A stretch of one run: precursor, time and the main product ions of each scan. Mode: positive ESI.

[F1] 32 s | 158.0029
{"mz": [78.997, 97.008, 106.992, 125.002], "relInt": [73, 396, 401, 999]}

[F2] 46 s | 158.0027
{"mz": [78.997, 84.960, 97.008, 102.970, 106.992, 111.968, 115.023, 124.028, 125.003, 129.979, 140.070], "relInt": [72, 161, 416, 43, 410, 153, 87, 278, 999, 80, 45]}

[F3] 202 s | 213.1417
{"mz": [90.903, 131.930, 149.940, 167.951, 172.956], "relInt": [119, 319, 999, 71, 84]}

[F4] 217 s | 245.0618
{"mz": [150.975, 195.002, 215.053, 221.931, 245.062], "relInt": [81, 142, 182, 27, 999]}

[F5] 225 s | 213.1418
{"mz": [113.016, 129.048, 131.027, 135.044, 145.043, 147.022, 148.944, 162.993, 179.100, 195.131, 197.111, 213.142], "relInt": [13, 178, 44, 12, 281, 27, 12, 49, 64, 185, 87, 999]}

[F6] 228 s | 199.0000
{"mz": [97.008, 106.992, 125.003, 148.977, 153.055, 158.003, 176.013, 181.049, 199.004], "relInt": [109, 259, 620, 999, 112, 299, 188, 44, 519]}

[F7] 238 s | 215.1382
{"mz": [90.903, 129.047, 130.051, 131.045, 131.929, 132.930, 133.024, 145.042, 146.043, 147.039, 149.018, 149.940, 150.941, 150.975, 164.991, 181.095, 195.130, 197.127, 199.106, 215.138], "relInt": [15, 19, 12, 158, 23, 19, 40, 21, 37, 275, 21, 86, 73, 16, 64, 49, 14, 173, 79, 999]}

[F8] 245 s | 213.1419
{"mz": [90.903, 131.930, 149.941, 167.951, 172.956], "relInt": [116, 342, 999, 77, 92]}

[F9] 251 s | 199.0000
{"mz": [97.008, 106.992, 125.003, 148.977, 153.055, 158.003, 176.013, 199.004], "relInt": [73, 164, 400, 999, 52, 205, 126, 525]}

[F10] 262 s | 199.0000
{"mz": [97.008, 106.992, 125.003, 148.977, 158.003, 176.014], "relInt": [48, 128, 298, 999, 148, 100]}

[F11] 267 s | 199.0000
{"mz": [97.008, 106.992, 125.003, 148.977, 158.003, 176.013, 199.004], "relInt": [40, 109, 269, 999, 136, 84, 501]}

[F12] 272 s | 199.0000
{"mz": [106.992, 125.003, 148.977, 158.003, 176.013, 199.004], "relInt": [97, 223, 999, 116, 68, 515]}

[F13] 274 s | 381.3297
{"mz": [95.016, 113.017, 129.048, 131.027, 145.043, 347.286, 363.320, 365.298, 381.330], "relInt": [7, 9, 124, 10, 185, 31, 67, 38, 999]}

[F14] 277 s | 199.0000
{"mz": [106.992, 125.003, 148.977, 158.003, 176.014, 199.004], "relInt": [86, 199, 999, 96, 66, 513]}

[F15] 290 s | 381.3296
{"mz": [113.017, 129.048, 131.027, 145.043, 147.022, 347.289, 363.320, 365.298, 381.330], "relInt": [17, 121, 25, 163, 12, 31, 75, 36, 999]}

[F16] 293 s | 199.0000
{"mz": [106.992, 125.003, 148.977, 158.003, 176.013, 199.004], "relInt": [75, 179, 999, 96, 62, 538]}

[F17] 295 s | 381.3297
{"mz": [95.016, 113.016, 129.048, 131.027, 145.043, 147.022, 347.289, 363.319, 365.299, 381.330], "relInt": [10, 16, 128, 27, 183, 17, 23, 74, 41, 999]}

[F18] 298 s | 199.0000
{"mz": [106.992, 125.003, 148.977, 158.003, 176.013, 199.004], "relInt": [66, 162, 999, 87, 59, 524]}

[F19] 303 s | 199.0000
{"mz": [106.992, 125.002, 148.977, 158.003, 176.013, 199.004], "relInt": [57, 153, 999, 61, 44, 482]}

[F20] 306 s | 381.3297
{"mz": [95.016, 113.016, 129.048, 131.027, 145.043, 147.022, 347.287, 363.319, 365.298, 381.330], "relInt": [9, 12, 138, 24, 175, 11, 23, 67, 35, 999]}

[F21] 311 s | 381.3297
{"mz": [95.016, 113.017, 129.048, 131.027, 145.043, 147.022, 347.288, 363.319, 365.299, 381.330], "relInt": [7, 15, 137, 21, 172, 15, 26, 66, 39, 999]}

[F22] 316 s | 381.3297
{"mz": [95.016, 113.016, 129.048, 131.027, 145.043, 147.022, 317.104, 347.288, 363.319, 365.298, 381.330], "relInt": [8, 13, 134, 24, 167, 13, 12, 24, 70, 36, 999]}

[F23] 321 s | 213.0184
{"mz": [121.958, 129.048, 130.958, 145.043, 148.944, 148.968, 148.977, 162.993, 186.009, 195.131, 213.020], "relInt": [44, 86, 61, 124, 72, 150, 193, 999, 51, 67, 577]}

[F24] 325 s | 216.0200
{"mz": [92.900, 133.927, 148.977, 151.938, 160.977, 162.993, 174.954, 193.003, 216.020], "relInt": [49, 127, 100, 393, 53, 108, 50, 999, 143]}

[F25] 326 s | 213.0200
{"mz": [121.958, 129.048, 130.958, 145.043, 148.944, 148.968, 148.977, 162.993, 172.170, 186.009, 195.131, 213.020], "relInt": [47, 72, 64, 112, 71, 125, 206, 999, 45, 50, 61, 614]}

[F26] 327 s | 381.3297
{"mz": [95.016, 113.017, 129.048, 131.027, 145.043, 147.022, 347.288, 363.319, 365.298, 381.330], "relInt": [9, 15, 139, 26, 183, 15, 26, 73, 40, 999]}

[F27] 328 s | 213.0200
{"mz": [129.048, 130.958, 145.043, 148.944, 148.968, 148.977, 162.993, 186.008, 195.131, 213.020], "relInt": [69, 56, 117, 63, 121, 189, 999, 43, 63, 649]}

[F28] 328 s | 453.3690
{"mz": [199.072, 437.338, 453.369], "relInt": [109, 999, 733]}

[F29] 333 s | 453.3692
{"mz": [199.072, 437.338, 453.369], "relInt": [124, 999, 699]}

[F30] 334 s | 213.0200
{"mz": [129.048, 145.043, 148.944, 148.968, 148.977, 162.993, 186.009, 195.131, 213.020], "relInt": [50, 74, 55, 51, 236, 999, 47, 43, 568]}

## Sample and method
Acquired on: Q Exactive
Method: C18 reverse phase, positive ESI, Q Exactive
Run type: blank
Dataset: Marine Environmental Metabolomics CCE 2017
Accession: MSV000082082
